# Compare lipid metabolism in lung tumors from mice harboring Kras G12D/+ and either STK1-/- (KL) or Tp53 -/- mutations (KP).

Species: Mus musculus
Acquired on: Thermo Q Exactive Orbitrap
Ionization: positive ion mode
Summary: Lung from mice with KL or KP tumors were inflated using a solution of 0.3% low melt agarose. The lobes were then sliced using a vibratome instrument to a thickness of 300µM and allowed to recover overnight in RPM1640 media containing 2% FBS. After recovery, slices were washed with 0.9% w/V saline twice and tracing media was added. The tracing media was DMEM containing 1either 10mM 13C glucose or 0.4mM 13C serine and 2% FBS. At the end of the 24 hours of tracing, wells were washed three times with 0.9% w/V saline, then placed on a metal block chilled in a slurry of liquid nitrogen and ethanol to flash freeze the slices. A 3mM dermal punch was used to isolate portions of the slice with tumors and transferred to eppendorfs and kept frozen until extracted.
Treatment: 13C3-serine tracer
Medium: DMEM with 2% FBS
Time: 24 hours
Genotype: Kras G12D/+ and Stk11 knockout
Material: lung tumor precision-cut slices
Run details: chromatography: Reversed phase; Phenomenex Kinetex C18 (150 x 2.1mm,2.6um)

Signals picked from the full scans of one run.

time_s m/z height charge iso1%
91 477.205 1.8e7 1 17
92 258.110 1.6e8 1 9
92 261.087 3.0e7 1 9
92 298.154 1.4e7 - -
99 283.070 1.7e7 - -
99 277.062 7.9e6 1 8
106 408.960 9.6e6 - -
108 490.963 1.0e7 - -
108 260.928 8.2e6 1 6
111 433.004 2.5e7 - -
111 280.092 1.1e8 1 9
111 296.066 4.4e7 1 8
111 515.007 2.1e7 1 13
111 299.043 8.6e6 1 10
112 597.010 1.0e7 - -
113 268.998 7.4e7 - -
113 351.001 1.2e7 1 9
113 362.095 9.8e6 - -
119 284.972 1.4e7 1 7
239 266.173 4.5e7 1 14
272 268.188 9.2e6 1 14
287 439.353 1.1e7 1 27
288 282.204 3.6e7 1 15
295 453.369 1.9e7 1 27
295 493.361 8.3e6 1 28
304 378.212 1.2e7 1 18
313 325.285 9.2e6 1 21
337 365.277 1.7e7 1 20
339 279.232 7.8e6 1 18
339 343.296 1.7e8 1 21
351 301.285 3.2e7 1 18
355 285.290 7.8e6 1 19
356 275.258 9.8e6 1 16
357 319.284 1.3e7 1 18
357 424.363 1.0e7 1 24
357 468.389 8.9e6 1 26
358 460.294 1.4e7 1 23
358 336.311 1.4e7 1 19
358 380.337 1.1e7 1 20
358 416.267 9.1e6 1 20
